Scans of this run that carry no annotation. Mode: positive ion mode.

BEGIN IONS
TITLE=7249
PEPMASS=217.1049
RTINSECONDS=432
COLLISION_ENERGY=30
89.1116 3
132.8791 2
189.9226 2
217.1049 100
END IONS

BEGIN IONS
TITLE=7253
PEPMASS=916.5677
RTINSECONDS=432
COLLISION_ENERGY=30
317.2092 73
318.2126 16
503.2450 14
549.2498 12
550.2540 9
551.2657 16
552.2745 17
565.2451 25
577.2456 14
578.2481 11
579.2609 39
599.5041 11
607.2565 19
609.2698 16
610.2746 11
621.4871 10
635.4654 100
636.4686 58
637.2658 18
637.4737 10
638.2693 17
639.2805 25
END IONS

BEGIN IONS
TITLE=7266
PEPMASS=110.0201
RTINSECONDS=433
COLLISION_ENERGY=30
42.0340 27
68.9934 3
77.0013 2
77.9989 58
86.0065 4
87.0042 100
88.0044 5
90.0084 4
96.0094 3
98.0140 2
99.0135 5
110.0202 33
END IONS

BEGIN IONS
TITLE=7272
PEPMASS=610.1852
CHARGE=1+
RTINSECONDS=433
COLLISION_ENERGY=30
73.0469 52
91.0575 32
114.0735 15
149.0451 21
167.0557 17
221.0848 31
225.0435 5
239.0954 43
240.0966 5
281.0517 13
285.0101 81
286.0105 12
299.0622 45
300.0627 7
344.9773 12
355.0706 100
356.0711 22
400.9851 16
415.0371 9
418.9956 18
441.2108 5
497.2730 9
END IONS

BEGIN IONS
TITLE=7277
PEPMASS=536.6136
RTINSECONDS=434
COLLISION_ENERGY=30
149.0449 1
167.0561 1
264.2691 1
281.0527 1
282.2796 1
299.0626 2
300.0635 1
344.9766 1
536.6132 100
END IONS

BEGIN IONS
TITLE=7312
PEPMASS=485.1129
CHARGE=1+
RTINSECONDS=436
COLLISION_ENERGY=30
53.9028 4
56.9676 2
89.0601 2
133.1016 12
485.1135 100
END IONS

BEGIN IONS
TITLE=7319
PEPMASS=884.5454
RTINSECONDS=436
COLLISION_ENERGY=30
519.2404 2
533.2191 2
545.2197 2
547.2336 100
579.2605 18
606.2485 32
607.2542 72
857.5581 8
END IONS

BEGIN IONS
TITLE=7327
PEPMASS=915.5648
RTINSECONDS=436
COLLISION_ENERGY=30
107.0856 3
109.1013 4
121.1013 4
123.1170 3
135.1171 3
317.2092 61
318.2127 6
548.2399 3
549.2504 19
550.2537 4
577.2452 22
578.2488 6
599.5046 12
608.2640 12
609.2712 25
610.2758 6
621.4861 10
635.4654 100
636.2655 6
636.4683 23
637.2659 37
638.2693 9
END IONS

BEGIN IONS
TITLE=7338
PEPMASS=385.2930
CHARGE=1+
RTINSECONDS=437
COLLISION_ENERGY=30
55.0545 1
95.0859 1
122.0961 1
124.8303 1
184.0731 2
185.2248 1
239.0508 1
264.2690 1
353.9749 1
385.2935 100
END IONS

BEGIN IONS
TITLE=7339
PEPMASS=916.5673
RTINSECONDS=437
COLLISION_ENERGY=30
317.2094 72
318.2127 15
503.2453 15
549.2507 16
550.2544 9
551.2656 16
552.2742 17
565.2456 25
577.2452 18
578.2486 11
579.2610 38
599.5045 12
607.2561 20
608.2632 10
609.2706 22
610.2741 13
621.4855 9
635.4657 100
636.4688 54
637.2665 27
638.2701 19
639.2812 24
END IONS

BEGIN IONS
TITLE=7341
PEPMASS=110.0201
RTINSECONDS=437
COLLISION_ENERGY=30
42.0340 27
68.9934 3
77.0012 2
77.9988 56
86.0065 4
87.0041 100
88.0044 5
90.0083 3
96.0096 2
98.0139 2
99.0136 5
110.0202 35
END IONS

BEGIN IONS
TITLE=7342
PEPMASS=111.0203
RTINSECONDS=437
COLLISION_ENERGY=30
42.0339 29
68.9934 4
77.9988 51
87.0041 100
88.0043 15
89.0020 4
90.0083 6
96.0095 3
97.0097 3
99.0137 9
111.0204 9
END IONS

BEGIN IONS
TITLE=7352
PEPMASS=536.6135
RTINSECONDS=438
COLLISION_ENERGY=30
149.0453 1
167.0551 1
281.0525 1
282.2799 1
284.3318 1
299.0618 3
300.0623 1
344.9769 1
536.6132 100
END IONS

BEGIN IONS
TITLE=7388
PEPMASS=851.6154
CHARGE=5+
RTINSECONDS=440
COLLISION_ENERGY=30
233.1753 40
612.4166 39
621.4174 50
641.4364 46
670.4579 47
679.4597 68
699.4802 44
737.5023 81
738.5143 32
795.5451 89
796.5497 33
853.5850 100
854.5857 45
911.6320 86
912.6362 43
969.6688 81
970.6757 41
1027.7125 69
1028.7118 38
1085.7548 53
1086.7527 36
1143.7931 43
END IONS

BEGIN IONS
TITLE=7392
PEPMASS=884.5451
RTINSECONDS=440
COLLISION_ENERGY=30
519.2404 2
533.2188 2
545.2196 2
547.2335 100
579.2603 18
606.2484 31
607.2540 72
857.5579 8
END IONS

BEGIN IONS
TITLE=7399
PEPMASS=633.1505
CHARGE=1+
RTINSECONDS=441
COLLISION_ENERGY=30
81.0706 4
85.1008 3
87.0437 4
89.0598 5
95.0854 4
187.2188 3
291.2300 3
336.0939 3
451.2158 5
575.3221 12
633.1521 100
END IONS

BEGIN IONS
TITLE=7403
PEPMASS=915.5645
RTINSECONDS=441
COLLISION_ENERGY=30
107.0856 4
109.1013 4
121.1014 4
123.1168 3
317.2092 63
318.2123 6
548.2433 3
549.2501 19
550.2543 4
577.2454 22
578.2490 5
599.5040 12
600.5082 3
608.2640 14
609.2711 24
610.2748 5
621.4860 9
635.4653 100
636.2664 5
636.4682 23
637.2663 36
638.2707 9
END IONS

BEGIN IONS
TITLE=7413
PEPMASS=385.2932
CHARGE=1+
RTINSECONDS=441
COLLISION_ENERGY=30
184.0744 1
385.2930 100
END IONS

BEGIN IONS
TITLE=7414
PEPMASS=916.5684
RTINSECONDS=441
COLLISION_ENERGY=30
317.2093 71
318.2129 17
503.2452 14
549.2504 14
550.2543 11
551.2653 18
552.2741 19
565.2455 27
577.2446 14
578.2489 13
579.2610 43
599.5048 11
606.2484 10
607.2563 22
609.2704 22
610.2745 13
621.4862 10
635.4655 100
636.4686 58
637.2665 22
638.2697 20
639.2806 26
END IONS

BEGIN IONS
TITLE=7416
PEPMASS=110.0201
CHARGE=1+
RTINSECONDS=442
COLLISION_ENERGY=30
42.0339 27
68.9933 3
77.9988 51
86.0065 3
87.0041 100
88.0042 6
90.0083 4
96.0093 3
98.0138 3
99.0134 5
110.0202 46
END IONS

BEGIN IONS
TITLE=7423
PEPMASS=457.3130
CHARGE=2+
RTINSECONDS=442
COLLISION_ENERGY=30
97.1010 2
111.1169 1
119.2459 1
140.2105 1
217.1048 1
253.5407 1
275.0735 1
275.1109 24
276.1109 2
287.6638 1
399.3068 3
457.3116 100
574.3126 2
575.2318 1
575.3268 11
576.3314 4
634.3385 6
635.3333 3
END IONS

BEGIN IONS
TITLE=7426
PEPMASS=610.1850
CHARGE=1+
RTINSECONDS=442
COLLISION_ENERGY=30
73.0469 60
91.0574 28
114.0735 12
149.0450 22
167.0555 13
221.0847 30
225.0434 5
239.0954 40
266.9992 5
281.0516 13
285.0100 71
286.0107 10
299.0621 45
300.0635 6
344.9768 13
355.0705 100
356.0710 23
400.9854 18
415.0364 7
418.9961 17
441.2107 5
497.2724 10
END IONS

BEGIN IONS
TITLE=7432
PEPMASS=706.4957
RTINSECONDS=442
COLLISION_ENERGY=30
439.2039 18
440.2066 2
495.2664 100
496.2696 18
551.3290 58
552.3320 12
607.3911 13
608.3969 4
END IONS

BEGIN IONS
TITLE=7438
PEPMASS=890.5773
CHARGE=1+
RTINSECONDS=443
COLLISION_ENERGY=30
504.2483 14
505.2527 14
516.2482 12
517.2505 13
531.2396 21
532.2426 61
533.2459 59
534.2488 18
549.2462 26
550.2518 52
551.2551 43
559.2346 12
560.2382 40
561.2406 41
591.2603 24
592.2641 83
593.2672 100
594.2696 32
609.2679 30
610.2728 79
611.2775 87
612.2816 31
END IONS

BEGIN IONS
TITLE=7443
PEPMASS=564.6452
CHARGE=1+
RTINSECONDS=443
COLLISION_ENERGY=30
89.0596 1
281.2949 1
282.2796 3
299.3075 1
309.3260 1
310.3109 4
564.6447 100
END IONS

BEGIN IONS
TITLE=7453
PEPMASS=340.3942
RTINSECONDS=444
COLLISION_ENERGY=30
55.0545 1
57.0700 8
67.0544 1
69.0700 2
70.0655 1
70.0948 1
71.0856 5
73.0471 1
81.0699 1
83.0856 3
84.0811 1
85.1015 3
95.0855 1
97.1010 2
173.1133 1
322.3491 1
334.9089 1
340.3967 100
END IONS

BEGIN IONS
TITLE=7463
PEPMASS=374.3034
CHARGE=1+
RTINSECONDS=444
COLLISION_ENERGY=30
77.8889 2
374.3036 100
END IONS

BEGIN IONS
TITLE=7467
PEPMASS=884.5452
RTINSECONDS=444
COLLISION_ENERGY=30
519.2399 3
533.2186 2
545.2194 2
547.2333 100
579.2601 18
606.2481 32
607.2537 73
857.5574 7
END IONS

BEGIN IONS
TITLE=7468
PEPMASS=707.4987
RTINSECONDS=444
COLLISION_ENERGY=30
439.2037 16
440.2061 2
495.2661 100
496.2693 13
551.3289 62
552.3322 9
607.3915 17
608.3933 2
END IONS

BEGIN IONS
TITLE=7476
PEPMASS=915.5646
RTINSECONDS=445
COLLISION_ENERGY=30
107.0856 3
109.1013 4
121.1013 4
123.1170 3
317.2093 60
318.2127 5
549.2506 19
550.2543 5
577.2454 23
578.2487 6
591.2614 3
599.5043 12
600.5070 3
608.2635 14
609.2714 24
610.2748 5
621.4865 10
635.4657 100
636.2657 6
636.4684 23
637.2663 36
638.2695 9
END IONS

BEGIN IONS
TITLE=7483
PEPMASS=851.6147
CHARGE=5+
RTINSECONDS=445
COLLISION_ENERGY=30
233.1755 40
612.4139 48
621.4193 49
641.4316 37
670.4575 54
670.9564 32
679.4596 68
699.4767 37
728.5022 44
737.5051 75
795.5435 100
796.5475 44
853.5872 93
854.5895 41
911.6319 85
912.6368 44
969.6725 85
970.6807 44
1027.7113 73
1028.7260 34
1085.7488 56
1143.8009 39
END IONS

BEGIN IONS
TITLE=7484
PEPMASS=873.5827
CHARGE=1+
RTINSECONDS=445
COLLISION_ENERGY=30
460.2233 3
461.2307 2
533.2554 26
534.2587 50
535.2598 21
592.2689 16
593.2742 71
594.2788 100
595.2803 46
596.2848 5
873.5790 14
END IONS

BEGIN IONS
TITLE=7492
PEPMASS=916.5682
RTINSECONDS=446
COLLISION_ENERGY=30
317.2092 74
318.2127 17
503.2450 15
549.2499 15
551.2654 18
552.2740 19
565.2451 27
577.2446 15
578.2495 13
579.2606 43
599.5029 12
606.2482 10
607.2557 22
608.2629 10
609.2702 21
610.2744 13
621.4877 10
635.4653 100
636.4687 61
637.2660 24
638.2695 20
639.2806 26
END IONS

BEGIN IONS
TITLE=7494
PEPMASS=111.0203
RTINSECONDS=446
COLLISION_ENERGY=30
42.0339 28
68.9934 3
77.9988 51
78.9987 2
87.0041 100
88.0043 18
89.0020 4
90.0084 6
96.0094 3
97.0097 3
99.0134 7
111.0202 9
END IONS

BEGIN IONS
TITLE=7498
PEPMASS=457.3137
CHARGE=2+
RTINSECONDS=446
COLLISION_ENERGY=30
96.6826 1
97.1011 1
111.1170 1
159.3055 1
213.2763 1
275.0733 1
275.1105 15
276.1127 1
287.6628 1
399.3059 2
457.3121 100
574.3168 1
575.3273 9
576.3274 4
577.3241 1
634.3400 5
635.3473 3
END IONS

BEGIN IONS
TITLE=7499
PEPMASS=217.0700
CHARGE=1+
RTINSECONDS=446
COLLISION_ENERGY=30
56.8500 81
90.9599 100
110.9025 76
138.4683 77
END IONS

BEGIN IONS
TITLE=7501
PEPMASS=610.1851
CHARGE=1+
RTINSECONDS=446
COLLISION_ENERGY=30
73.0469 56
91.0575 28
114.0735 14
149.0450 23
167.0557 15
221.0847 32
225.0437 5
239.0953 38
268.9795 5
281.0515 14
283.2632 7
285.0101 75
286.0100 10
299.0622 45
300.0627 6
344.9771 12
355.0706 100
356.0711 20
400.9850 16
415.0377 9
418.9961 18
497.2753 8
END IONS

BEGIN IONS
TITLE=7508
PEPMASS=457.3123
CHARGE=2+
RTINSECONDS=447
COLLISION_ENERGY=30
97.1014 2
105.1192 1
111.1164 1
202.3129 1
203.1403 1
217.1039 1
271.3267 1
275.1109 15
276.1113 1
287.6629 1
368.1565 1
399.3064 2
457.3114 100
575.2320 1
575.3260 11
576.3298 5
634.3401 5
635.3345 3
END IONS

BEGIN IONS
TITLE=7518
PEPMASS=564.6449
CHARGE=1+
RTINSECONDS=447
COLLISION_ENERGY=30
282.2794 3
310.3117 3
564.6449 100
END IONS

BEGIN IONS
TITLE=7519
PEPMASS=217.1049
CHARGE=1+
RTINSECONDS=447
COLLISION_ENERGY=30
216.1967 2
217.0672 2
217.0781 2
217.1050 100
217.1251 3
END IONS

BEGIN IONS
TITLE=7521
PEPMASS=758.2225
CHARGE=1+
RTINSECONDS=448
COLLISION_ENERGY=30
91.0575 18
114.0735 14
149.0451 37
167.0558 30
184.0736 60
190.0717 9
221.0848 22
225.0434 30
239.0954 30
281.0516 31
285.0102 19
299.0622 100
300.0629 12
322.0779 7
341.0182 17
344.9771 24
355.0706 21
359.0292 68
360.0296 12
367.9928 6
382.0458 7
415.0374 25
END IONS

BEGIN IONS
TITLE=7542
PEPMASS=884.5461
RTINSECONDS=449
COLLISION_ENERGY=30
519.2407 2
533.2193 2
547.2335 100
579.2604 17
606.2484 32
607.2540 72
857.5582 8
END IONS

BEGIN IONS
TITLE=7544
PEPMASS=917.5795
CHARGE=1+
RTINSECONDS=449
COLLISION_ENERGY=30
319.2237 18
503.2449 22
504.2483 36
522.2577 21
548.2374 18
551.2650 26
552.2714 61
553.2761 55
565.2455 38
566.2487 69
567.2518 29
579.2607 49
580.2646 100
581.2690 54
607.2549 41
608.2590 52
609.2616 23
637.4778 25
639.2848 22
639.4953 25
640.2850 51
641.2871 25
END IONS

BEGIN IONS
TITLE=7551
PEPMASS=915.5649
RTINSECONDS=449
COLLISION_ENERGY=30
107.0856 3
109.1014 4
121.1014 4
123.1169 3
135.1172 3
317.2093 60
318.2127 6
549.2504 22
550.2546 4
577.2455 25
578.2482 6
599.5042 12
600.5049 3
608.2639 16
609.2711 28
610.2741 6
621.4868 11
635.4656 100
636.2653 6
636.4683 24
637.2664 41
638.2692 10
END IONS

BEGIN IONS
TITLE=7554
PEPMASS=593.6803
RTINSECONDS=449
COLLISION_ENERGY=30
65.9660 4
73.0469 2
91.0573 1
114.0739 1
239.0941 1
285.0109 2
299.0611 1
310.3120 3
344.9761 1
355.0700 1
418.9972 1
428.3677 1
517.2426 1
533.2514 2
561.2381 1
593.6794 100
END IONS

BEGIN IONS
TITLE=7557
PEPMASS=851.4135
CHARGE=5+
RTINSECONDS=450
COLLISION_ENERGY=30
233.1755 48
554.3744 42
612.4134 42
621.4199 53
641.4365 49
670.4566 40
679.4628 57
699.4800 44
728.4990 42
737.5021 83
795.5449 100
796.5420 39
853.5900 92
854.5890 45
911.6298 96
912.6361 41
969.6739 80
970.6749 47
1027.7130 71
1028.7218 45
1085.7555 57
1143.7969 45
END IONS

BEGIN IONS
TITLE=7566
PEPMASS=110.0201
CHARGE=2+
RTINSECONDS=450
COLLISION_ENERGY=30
50.3496 100
54.6318 85
78.1431 99
91.5554 94
217.4731 89
END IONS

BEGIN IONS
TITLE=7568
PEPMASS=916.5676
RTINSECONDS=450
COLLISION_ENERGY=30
97.8155 89
105.7117 80
124.2650 97
510.0193 96
564.1423 100
END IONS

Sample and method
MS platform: Thermo Orbitrap Exploris 120
Study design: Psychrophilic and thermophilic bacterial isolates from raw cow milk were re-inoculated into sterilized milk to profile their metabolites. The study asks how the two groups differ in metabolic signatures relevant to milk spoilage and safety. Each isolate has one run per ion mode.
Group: psychrophile
Treatment: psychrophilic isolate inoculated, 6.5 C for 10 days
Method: positive ion mode
Strain: isolate B61
Material: sterilized milk culture
Data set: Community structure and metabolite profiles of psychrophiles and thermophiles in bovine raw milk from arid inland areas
